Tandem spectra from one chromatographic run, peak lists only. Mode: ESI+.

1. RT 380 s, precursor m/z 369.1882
369.1892|100; 265.1421|25; 227.0896|17; 327.1442|11; 162.9766|3; 258.3009|3; 240.8311|3; 54.9141|3.

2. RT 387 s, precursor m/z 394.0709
394.0724|100; 109.0654|23; 314.1477|16; 110.0689|10; 343.0726|8; 58.0233|7; 91.8653|7; 318.9548|7; 97.0700|6; 83.0938|6.

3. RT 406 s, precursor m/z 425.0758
425.0765|100; 109.0654|19; 365.0573|16; 135.0812|13; 91.0548|10; 343.1533|9; 125.0965|9; 123.0806|8; 303.1540|7; 72.0321|7; 67.0546|6.

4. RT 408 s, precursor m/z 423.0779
423.0792|100; 363.0595|15; 109.0654|14; 123.0812|13; 135.0809|11; 295.1647|7; 297.0902|6; 157.8610|6; 91.0545|6; 67.0551|6; 136.1204|6.

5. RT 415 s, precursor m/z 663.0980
438.1122|100; 627.1259|33; 211.9998|31; 663.0984|16; 222.0211|11; 214.0550|9; 456.7042|7; 400.0629|7; 353.8822|7; 536.9354|7; 309.7163|6; 220.0408|6; 111.0090|6.

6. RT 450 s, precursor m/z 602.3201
70.0656|100; 140.1071|36; 168.1022|36; 223.1460|13; 251.1396|10; 296.9773|6; 181.0980|6; 402.9951|6; 121.9044|5.

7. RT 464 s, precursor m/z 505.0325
216.0115|100; 218.0083|94; 180.0346|24; 182.0323|16; 145.0661|11; 340.9379|4; 110.0566|4; 220.8698|3; 179.2052|3.

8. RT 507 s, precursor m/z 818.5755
114.0916|100; 142.0866|85; 196.1338|20; 453.3448|17; 86.0967|16; 255.1711|14; 340.2604|11; 566.4291|7; 227.1759|6.

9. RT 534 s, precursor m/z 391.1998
322.1299|100; 391.2022|23; 279.0747|12; 267.0758|11; 149.0245|6; 322.0915|5; 307.1089|5.

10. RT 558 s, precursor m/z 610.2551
234.1471|100; 348.2156|40; 610.2588|38; 313.0264|9; 320.2224|8; 406.2599|6; 399.0969|4; 414.1353|3.

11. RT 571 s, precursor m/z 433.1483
211.1269|100; 223.0293|16; 123.0807|12; 180.0846|11; 127.0312|5; 89.0155|5; 187.0525|5; 100.0218|3; 159.0575|3; 154.0689|3.

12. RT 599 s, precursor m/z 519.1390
299.0625|100; 167.0558|59; 91.0576|55; 149.0452|32; 73.0472|24; 281.0515|19; 283.0314|16; 344.9774|16; 225.0434|9; 239.0955|9; 415.0383|8; 266.9998|8; 359.0296|7; 114.0736|5; 223.0644|5; 221.0849|4.

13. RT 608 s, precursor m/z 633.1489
633.1525|100; 91.0575|57; 358.0672|20; 93.0545|19; 357.0691|16; 301.0615|13; 225.0624|12; 359.0674|11; 73.0474|11; 360.0681|9; 287.0076|8; 114.0736|8; 226.0439|8; 223.0641|8; 92.0567|7; 227.0416|7; 300.0620|7; 169.0526|6; 224.0661|6; 376.0801|6; 288.0074|6; 225.0424|6.

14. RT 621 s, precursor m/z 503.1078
299.0625|100; 167.0559|46; 91.0576|38; 149.0454|24; 283.0323|17; 281.0524|17; 73.0475|14; 344.9786|10; 239.0969|7; 359.0299|7; 415.0375|7; 421.8025|4; 114.0740|4; 142.0767|4; 292.2135|4; 266.9979|4; 190.0709|4; 181.0657|3; 181.0492|3; 133.8384|3; 139.0712|3; 210.8676|3.

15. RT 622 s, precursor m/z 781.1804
91.0576|100; 301.0626|31; 357.0701|23; 358.0724|21; 167.0568|19; 93.0548|18; 73.0476|17; 300.0627|17; 114.0741|16; 169.0532|16; 223.0640|14; 302.0621|13; 361.0303|13; 91.8655|12; 363.0269|10; 356.0747|10; 226.0436|9; 303.0623|9; 92.0570|9; 296.8150|8; 262.2492|8; 653.4408|8.

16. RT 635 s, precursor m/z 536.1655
299.0624|100; 167.0558|51; 91.0575|44; 149.0452|17; 281.0512|13; 283.0312|12; 344.9770|11; 415.0379|10; 225.0435|9; 239.0956|9; 73.0472|8; 359.0295|7; 114.0735|6; 223.0643|5; 266.9998|4; 221.0847|3.

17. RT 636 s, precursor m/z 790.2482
91.0576|100; 237.0799|91; 355.0712|82; 299.0625|77; 359.0301|37; 167.0560|34; 371.1019|31; 285.0108|30; 429.0907|24; 223.0639|21; 73.0472|20; 225.0435|20; 114.0736|18; 373.0807|18; 149.0450|14; 281.0535|13; 239.0966|11; 303.0236|9; 268.9802|8; 283.0333|8; 415.0394|7; 297.0848|7.

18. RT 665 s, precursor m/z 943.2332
91.0576|100; 237.0789|31; 239.0780|25; 357.0714|22; 73.0475|18; 114.0741|17; 93.0549|16; 300.0632|14; 167.0566|14; 358.0693|14; 225.0432|14; 355.0725|14; 361.0296|14; 238.0800|13; 301.0623|12; 362.0277|12; 223.0654|10; 169.0533|9; 302.0620|9; 356.0735|8; 92.0571|8; 376.0814|8.

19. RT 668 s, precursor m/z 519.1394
299.0629|100; 167.0561|48; 91.0577|47; 149.0445|30; 344.9800|21; 73.0476|16; 225.0455|16; 283.0327|16; 281.0532|14; 114.0737|14; 415.0387|13; 91.8653|9; 385.8839|6; 59.8953|5; 85.9744|5.

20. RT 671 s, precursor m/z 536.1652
299.0623|100; 167.0562|56; 91.0576|47; 281.0536|20; 283.0320|15; 239.0963|14; 415.0421|14; 344.9787|13; 149.0455|12; 73.0473|11; 359.0318|10; 114.0737|8; 409.1807|7; 186.9610|6; 254.8016|6; 510.5696|6; 225.0437|6.

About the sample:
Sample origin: Cyanobacteria
Instrument: Q Exactive
Study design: Extracts and fractions of a cyanobacterium (strain 2286) were analysed by LC-MS/MS on a Q Exactive to benchmark data-dependent acquisition settings. Runs include crude extract, SPE fractions, and solvent blanks.
Method: Q Exactive positive, data-dependent top 4
Title: Cyanobacteria 2286 metabolomics on Q Exactive
Tags: Cyanobacteria
